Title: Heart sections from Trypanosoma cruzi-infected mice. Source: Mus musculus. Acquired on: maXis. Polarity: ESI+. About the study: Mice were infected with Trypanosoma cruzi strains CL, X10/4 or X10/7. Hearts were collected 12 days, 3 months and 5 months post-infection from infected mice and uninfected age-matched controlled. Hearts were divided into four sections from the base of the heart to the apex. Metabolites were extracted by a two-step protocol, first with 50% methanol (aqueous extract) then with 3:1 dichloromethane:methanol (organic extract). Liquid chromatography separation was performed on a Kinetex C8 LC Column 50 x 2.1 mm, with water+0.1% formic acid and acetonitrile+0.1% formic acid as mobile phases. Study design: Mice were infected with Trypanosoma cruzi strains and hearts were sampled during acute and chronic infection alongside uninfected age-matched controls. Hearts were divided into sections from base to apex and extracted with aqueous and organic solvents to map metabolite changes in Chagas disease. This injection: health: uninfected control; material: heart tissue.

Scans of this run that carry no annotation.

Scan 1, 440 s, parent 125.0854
m/z 81.0547 (13%)  82.0620 (11%)  83.0620 (100%)  84.0492 (7%)  97.0490 (14%)  97.0744 (10%)  98.0513 (10%)  125.0876 (52%)

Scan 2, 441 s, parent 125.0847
m/z 79.0542 (16%)  80.0490 (12%)  81.0484 (16%)  82.0545 (14%)  83.0605 (100%)  84.0448 (23%)  85.0447 (12%)  96.0447 (12%)  97.0747 (12%)  107.0534 (9%)

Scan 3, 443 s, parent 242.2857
m/z 115.0538 (10%)  130.1561 (8%)  131.0863 (16%)  145.0466 (14%)  158.0715 (11%)  160.0855 (8%)  171.1714 (14%)  176.0686 (15%)  176.1182 (9%)  199.1227 (6%)  226.2498 (9%)  242.2883 (100%)

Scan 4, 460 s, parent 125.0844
m/z 81.0541 (10%)  83.0601 (100%)  84.0496 (9%)  97.0483 (9%)  100.9484 (11%)  107.0600 (13%)  125.0857 (70%)

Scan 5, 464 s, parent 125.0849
m/z 79.0544 (9%)  81.0543 (17%)  83.0605 (100%)  84.0550 (18%)  94.0461 (16%)  107.0635 (43%)  125.0841 (71%)

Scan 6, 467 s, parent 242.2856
m/z 85.0967 (13%)  113.0178 (26%)  129.0447 (36%)  132.0530 (5%)  145.0492 (19%)  174.1026 (15%)  203.1124 (12%)  226.1080 (9%)  242.2888 (100%)

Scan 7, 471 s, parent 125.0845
m/z 79.0393 (18%)  83.0612 (100%)  84.0434 (37%)  96.9241 (12%)  105.0424 (28%)  125.0866 (45%)

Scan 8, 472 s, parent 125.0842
m/z 83.0604 (100%)  84.0440 (15%)  84.9498 (11%)  85.0408 (12%)  107.0601 (17%)  108.0621 (9%)  116.9730 (11%)  125.0863 (51%)

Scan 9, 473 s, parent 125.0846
m/z 80.0503 (10%)  83.0597 (100%)  84.0637 (18%)  96.0636 (7%)  107.0610 (14%)  125.0859 (46%)

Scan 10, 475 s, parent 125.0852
m/z 79.0365 (6%)  83.0610 (100%)  84.0566 (21%)  97.0792 (6%)  107.0628 (13%)  123.0575 (4%)  125.0862 (46%)

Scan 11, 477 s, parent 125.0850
m/z 80.0488 (6%)  81.0472 (9%)  83.0603 (100%)  84.0450 (10%)  84.0625 (7%)  85.0525 (15%)  107.0624 (26%)  108.0635 (32%)  125.0882 (54%)

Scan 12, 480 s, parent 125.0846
m/z 80.0476 (14%)  81.0497 (12%)  83.0611 (100%)  84.0502 (14%)  84.0593 (13%)  86.0509 (8%)  92.0363 (12%)  97.0754 (13%)  107.0448 (8%)  107.0620 (42%)  110.0848 (9%)  125.0852 (81%)

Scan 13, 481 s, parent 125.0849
m/z 83.0600 (100%)  84.0462 (40%)  98.9859 (7%)  107.0639 (14%)  108.0778 (12%)  125.0816 (80%)

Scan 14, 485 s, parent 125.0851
m/z 82.0632 (22%)  83.0599 (100%)  84.0544 (23%)  106.0527 (8%)  107.0612 (53%)  108.0553 (11%)  125.0854 (57%)

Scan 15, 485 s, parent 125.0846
m/z 81.0533 (5%)  83.0606 (71%)  84.0608 (26%)  107.0609 (21%)  125.0837 (100%)

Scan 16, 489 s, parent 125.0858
m/z 81.0563 (23%)  83.0607 (53%)  84.0435 (8%)  84.0561 (14%)  107.0614 (29%)  122.9959 (6%)  125.0825 (100%)

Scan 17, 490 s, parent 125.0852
m/z 80.0485 (15%)  83.0605 (100%)  84.0432 (6%)  84.0622 (18%)  84.0794 (8%)  97.0479 (6%)  101.0693 (7%)  107.0604 (15%)  108.0611 (13%)  125.0881 (49%)

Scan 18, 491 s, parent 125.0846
m/z 79.0369 (8%)  81.0521 (14%)  83.0600 (100%)  84.0596 (31%)  93.0602 (6%)  95.0427 (6%)  95.0605 (11%)  107.0630 (46%)  110.0810 (8%)  125.0882 (87%)

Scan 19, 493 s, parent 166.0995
m/z 82.0674 (17%)  83.0606 (39%)  106.0634 (11%)  107.0592 (10%)  111.0809 (15%)  124.0873 (100%)  125.0823 (25%)  134.0847 (14%)  138.1099 (15%)  148.0779 (5%)  149.0731 (29%)  166.1024 (26%)

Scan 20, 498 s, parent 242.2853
m/z 86.0980 (16%)  95.0853 (20%)  109.1035 (10%)  122.0973 (17%)  123.0761 (15%)  131.0301 (16%)  158.0728 (11%)  161.0781 (23%)  186.0739 (21%)  198.2137 (11%)  201.1181 (18%)  242.2875 (100%)

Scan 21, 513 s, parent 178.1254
m/z 78.0361 (16%)  91.0549 (100%)  92.0276 (27%)  103.0560 (23%)  119.0496 (51%)  122.0929 (10%)  124.0882 (28%)  136.0917 (13%)  147.0918 (27%)  149.0795 (12%)  161.1066 (22%)

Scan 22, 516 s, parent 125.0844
m/z 83.0596 (78%)  84.0558 (10%)  107.0610 (42%)  125.0883 (100%)

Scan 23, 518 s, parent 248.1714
m/z 83.0583 (4%)  94.0585 (5%)  124.0886 (100%)  148.0919 (13%)  151.0439 (5%)  164.1220 (5%)  165.0888 (3%)  167.1215 (4%)  175.0821 (4%)  188.0704 (3%)  188.1025 (4%)  191.1165 (5%)  206.1463 (4%)  228.2336 (5%)

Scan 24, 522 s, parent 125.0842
m/z 77.9297 (20%)  83.0608 (47%)  83.9120 (14%)  107.0591 (16%)  125.0861 (100%)

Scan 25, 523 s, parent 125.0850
m/z 83.0582 (81%)  84.0461 (29%)  84.0621 (24%)  92.0373 (25%)  107.0616 (27%)  125.0857 (100%)

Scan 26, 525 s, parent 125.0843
m/z 83.0594 (100%)  84.0646 (56%)  84.1181 (13%)  125.0881 (87%)

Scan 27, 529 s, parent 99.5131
m/z 92.9457 (32%)  95.5037 (20%)  97.0103 (100%)

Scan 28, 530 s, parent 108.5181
m/z 80.0464 (5%)  84.0025 (9%)  84.0807 (8%)  88.0057 (24%)  97.0094 (29%)  106.0152 (100%)  107.0164 (18%)

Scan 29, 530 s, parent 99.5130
m/z 74.9417 (19%)  92.9499 (12%)  97.0091 (100%)

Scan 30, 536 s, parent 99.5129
m/z 74.9374 (12%)  79.9993 (9%)  81.9372 (5%)  87.0030 (7%)  88.0034 (7%)  89.0036 (9%)  92.9466 (11%)  96.0105 (32%)  97.0101 (100%)

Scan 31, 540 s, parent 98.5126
m/z 84.0044 (40%)  84.0468 (6%)  85.0038 (22%)  86.0042 (7%)  87.0044 (51%)  88.0049 (20%)  90.9466 (22%)  93.0124 (20%)  96.0088 (95%)  97.0119 (100%)

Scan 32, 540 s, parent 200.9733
m/z 90.9480 (100%)  101.9429 (8%)  113.9564 (9%)  114.9684 (12%)  116.9695 (9%)  125.9641 (31%)  131.9531 (13%)  132.9617 (21%)  133.9626 (13%)  135.9469 (9%)  146.9567 (8%)  150.9808 (10%)  153.9584 (28%)  158.9630 (27%)  160.9549 (11%)  175.0666 (15%)  176.9691 (11%)  196.9758 (12%)

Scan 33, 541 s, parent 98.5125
m/z 87.0051 (29%)  88.0124 (5%)  90.9473 (15%)  92.9539 (14%)  93.0094 (11%)  95.9239 (11%)  96.0092 (100%)  97.0098 (30%)

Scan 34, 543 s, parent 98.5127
m/z 84.0056 (15%)  87.0023 (91%)  90.9450 (32%)  92.9473 (13%)  93.0076 (16%)  96.0091 (100%)  97.0099 (44%)

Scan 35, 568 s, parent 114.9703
m/z 74.9366 (10%)  79.0532 (8%)  90.9475 (100%)  92.9376 (7%)  93.0202 (10%)  100.9431 (38%)  108.9590 (44%)  110.9607 (23%)
